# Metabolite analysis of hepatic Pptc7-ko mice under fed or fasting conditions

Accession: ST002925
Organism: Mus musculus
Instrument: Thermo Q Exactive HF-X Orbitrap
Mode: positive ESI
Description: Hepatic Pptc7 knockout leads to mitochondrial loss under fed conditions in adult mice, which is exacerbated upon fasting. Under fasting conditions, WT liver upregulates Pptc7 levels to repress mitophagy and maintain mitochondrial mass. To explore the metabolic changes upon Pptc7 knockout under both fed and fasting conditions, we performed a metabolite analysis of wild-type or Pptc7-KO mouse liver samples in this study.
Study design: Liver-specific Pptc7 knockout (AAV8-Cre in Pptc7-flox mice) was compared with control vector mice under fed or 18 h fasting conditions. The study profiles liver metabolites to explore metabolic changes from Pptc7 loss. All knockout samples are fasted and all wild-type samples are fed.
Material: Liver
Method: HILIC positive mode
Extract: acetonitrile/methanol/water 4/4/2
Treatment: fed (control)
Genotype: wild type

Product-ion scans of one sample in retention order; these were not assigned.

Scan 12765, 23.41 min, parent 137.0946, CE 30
Ion m/z	Height
137.095	0.28
96.056	0.04
95.061	0.11
55.042	1.00
54.035	0.16

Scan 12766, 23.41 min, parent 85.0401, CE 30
Ion m/z	Height
85.040	1.00
68.025	0.01
67.055	0.01
57.053	0.01
57.034	0.01

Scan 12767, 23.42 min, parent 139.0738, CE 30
Ion m/z	Height
139.074	0.15
107.987	0.08
98.048	1.00
75.045	0.07
69.987	0.08
58.029	0.12
57.045	0.11
57.021	0.32

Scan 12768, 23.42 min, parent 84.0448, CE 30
Ion m/z	Height
84.045	1.00
56.050	0.33

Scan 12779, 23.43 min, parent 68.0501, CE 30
Ion m/z	Height
68.050	1.00
68.033	0.31
68.027	0.07
67.030	0.01

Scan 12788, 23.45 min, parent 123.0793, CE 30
Ion m/z	Height
82.053	1.00

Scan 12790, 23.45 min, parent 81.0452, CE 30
Ion m/z	Height
81.045	0.34
54.035	1.00

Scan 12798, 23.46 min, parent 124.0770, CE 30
Ion m/z	Height
83.061	1.00
83.056	0.26
79.975	0.13
75.969	0.14
64.939	0.13
51.016	0.12

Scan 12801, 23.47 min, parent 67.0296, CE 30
Ion m/z	Height
67.065	0.01
67.055	0.02
67.030	1.00
66.993	0.01

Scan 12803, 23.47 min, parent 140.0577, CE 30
Ion m/z	Height
140.058	0.63
99.056	0.37
81.021	0.33
69.993	0.05
58.029	1.00
57.045	0.05

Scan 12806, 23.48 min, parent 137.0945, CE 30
Ion m/z	Height
137.095	0.29
96.056	0.04
95.061	0.08
68.050	0.05
55.042	1.00
54.034	0.12

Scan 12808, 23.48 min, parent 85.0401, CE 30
Ion m/z	Height
85.040	1.00
68.025	0.01
67.055	0.01
57.053	0.01
57.045	0.01
57.034	0.01
56.050	0.01

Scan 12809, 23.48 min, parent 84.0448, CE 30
Ion m/z	Height
84.045	1.00
56.050	0.33

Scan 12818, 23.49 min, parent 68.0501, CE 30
Ion m/z	Height
68.086	0.01
68.050	1.00
68.033	0.31
68.027	0.07
67.030	0.01

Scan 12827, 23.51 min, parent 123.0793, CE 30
Ion m/z	Height
82.053	1.00

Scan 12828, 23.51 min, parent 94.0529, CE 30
Ion m/z	Height
94.053	1.00
84.032	0.14
70.029	0.11
68.037	0.06
67.042	0.46
54.035	0.16
53.027	0.92
52.019	0.64

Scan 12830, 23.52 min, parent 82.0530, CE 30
Ion m/z	Height
82.053	0.76
68.885	0.10
67.030	0.16
55.038	1.00
54.034	0.40

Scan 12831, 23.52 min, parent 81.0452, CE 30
Ion m/z	Height
81.045	0.32
54.035	1.00

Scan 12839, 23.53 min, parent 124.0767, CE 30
Ion m/z	Height
110.975	0.21
102.943	0.22
83.061	1.00
83.056	0.33
82.053	0.26

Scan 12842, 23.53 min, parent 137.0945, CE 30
Ion m/z	Height
137.095	0.31
96.056	0.05
95.061	0.11
93.070	0.04
55.042	1.00
54.035	0.20

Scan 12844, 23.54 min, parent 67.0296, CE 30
Ion m/z	Height
67.030	1.00
65.039	0.01

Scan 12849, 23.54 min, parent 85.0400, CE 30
Ion m/z	Height
85.040	1.00
68.025	0.01
67.055	0.01
57.070	0.01
57.053	0.01
57.034	0.01

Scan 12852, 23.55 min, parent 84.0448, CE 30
Ion m/z	Height
84.045	1.00
56.050	0.33

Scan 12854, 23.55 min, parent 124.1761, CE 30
Ion m/z	Height
83.061	1.00
83.056	0.23
57.038	0.14

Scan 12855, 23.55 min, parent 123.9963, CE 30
Ion m/z	Height
83.061	1.00
83.056	0.27

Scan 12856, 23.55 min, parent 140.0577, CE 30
Ion m/z	Height
140.058	0.49
122.047	0.04
99.056	0.26
81.021	0.27
69.993	0.04
58.029	1.00
57.045	0.05

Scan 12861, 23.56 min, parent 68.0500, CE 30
Ion m/z	Height
68.050	1.00
68.033	0.35
68.027	0.08
67.030	0.01

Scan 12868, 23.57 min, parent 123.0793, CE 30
Ion m/z	Height
82.053	1.00

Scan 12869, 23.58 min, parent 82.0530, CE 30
Ion m/z	Height
82.053	1.00
67.029	0.18
55.038	0.92
54.034	0.53

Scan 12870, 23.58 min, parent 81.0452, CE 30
Ion m/z	Height
81.045	0.33
54.035	1.00

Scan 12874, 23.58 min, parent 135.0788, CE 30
Ion m/z	Height
135.079	0.54
108.043	0.08
107.086	0.05
94.053	0.86
93.045	1.00
84.032	0.09

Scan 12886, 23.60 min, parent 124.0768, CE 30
Ion m/z	Height
86.890	0.12
83.061	1.00
83.056	0.41
64.887	0.12

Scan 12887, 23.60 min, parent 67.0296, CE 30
Ion m/z	Height
67.030	1.00
65.039	0.01

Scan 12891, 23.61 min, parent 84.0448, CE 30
Ion m/z	Height
84.045	1.00
56.050	0.30

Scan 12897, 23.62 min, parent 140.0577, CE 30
Ion m/z	Height
140.058	0.62
122.048	0.04
99.056	0.27
99.032	0.05
81.021	0.30
69.993	0.07
58.029	1.00

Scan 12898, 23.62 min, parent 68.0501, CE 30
Ion m/z	Height
68.050	1.00
68.033	0.35
68.027	0.08
68.025	0.05
67.030	0.01

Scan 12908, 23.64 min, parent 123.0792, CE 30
Ion m/z	Height
82.053	1.00

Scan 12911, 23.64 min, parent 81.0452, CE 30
Ion m/z	Height
81.045	0.33
79.055	0.04
54.035	1.00

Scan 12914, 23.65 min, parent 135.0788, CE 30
Ion m/z	Height
135.079	0.55
108.043	0.06
94.053	0.92
93.045	1.00
84.032	0.12

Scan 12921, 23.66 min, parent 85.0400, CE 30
Ion m/z	Height
85.040	1.00
68.025	0.01
67.055	0.01
57.053	0.02
57.034	0.02
56.050	0.01

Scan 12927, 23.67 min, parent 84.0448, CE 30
Ion m/z	Height
84.045	1.00
56.050	0.31

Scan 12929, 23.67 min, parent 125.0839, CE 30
Ion m/z	Height
125.084	1.00
107.060	0.07
99.899	0.06
85.889	0.07
84.064	0.17
84.056	0.08
83.061	0.18
72.902	0.05

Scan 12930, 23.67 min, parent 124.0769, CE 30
Ion m/z	Height
83.061	1.00
83.056	0.31
82.053	0.29
54.897	0.14

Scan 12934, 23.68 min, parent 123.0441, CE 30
Ion m/z	Height
82.053	1.00

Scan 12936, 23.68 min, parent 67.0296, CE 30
Ion m/z	Height
67.055	0.02
67.030	1.00

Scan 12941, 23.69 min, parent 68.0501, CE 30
Ion m/z	Height
68.050	1.00
68.033	0.38
68.027	0.09
67.030	0.01

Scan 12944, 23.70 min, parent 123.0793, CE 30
Ion m/z	Height
82.053	1.00

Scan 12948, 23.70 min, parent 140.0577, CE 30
Ion m/z	Height
140.058	0.68
122.048	0.06
99.056	0.32
99.032	0.06
98.072	0.04
81.021	0.30
69.993	0.08
58.029	1.00
57.045	0.05

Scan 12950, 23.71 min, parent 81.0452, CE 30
Ion m/z	Height
81.045	0.36
79.055	0.05
54.035	1.00

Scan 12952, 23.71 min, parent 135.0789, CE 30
Ion m/z	Height
135.079	0.56
108.043	0.08
107.086	0.05
94.053	0.87
93.045	1.00
84.032	0.10

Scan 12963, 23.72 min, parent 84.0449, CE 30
Ion m/z	Height
84.045	1.00
56.050	0.28

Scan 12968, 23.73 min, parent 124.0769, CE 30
Ion m/z	Height
121.118	0.10
96.032	0.12
90.989	0.09
83.061	1.00
83.056	0.38
82.053	0.14
78.879	0.09
51.941	0.09

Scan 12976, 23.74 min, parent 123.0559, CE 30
Ion m/z	Height
82.053	1.00

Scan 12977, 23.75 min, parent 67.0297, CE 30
Ion m/z	Height
67.030	1.00
65.039	0.01

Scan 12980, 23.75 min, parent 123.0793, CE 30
Ion m/z	Height
82.053	1.00

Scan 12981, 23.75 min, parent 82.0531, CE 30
Ion m/z	Height
82.053	1.00
55.038	0.85
55.018	0.15
54.034	0.26
50.046	0.12

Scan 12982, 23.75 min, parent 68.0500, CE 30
Ion m/z	Height
68.050	1.00
68.033	0.38
68.027	0.09
67.030	0.01

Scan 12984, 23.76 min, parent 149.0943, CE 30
Ion m/z	Height
121.040	0.14
121.028	0.40
108.068	0.16
108.056	0.07
93.034	0.04
67.030	1.00
65.039	0.12

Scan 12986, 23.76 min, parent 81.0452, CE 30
Ion m/z	Height
81.045	0.35
79.055	0.05
54.035	1.00

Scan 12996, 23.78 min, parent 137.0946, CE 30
Ion m/z	Height
137.095	0.30
96.056	0.05
95.086	0.05
95.061	0.12
93.070	0.05
55.042	1.00
54.034	0.19
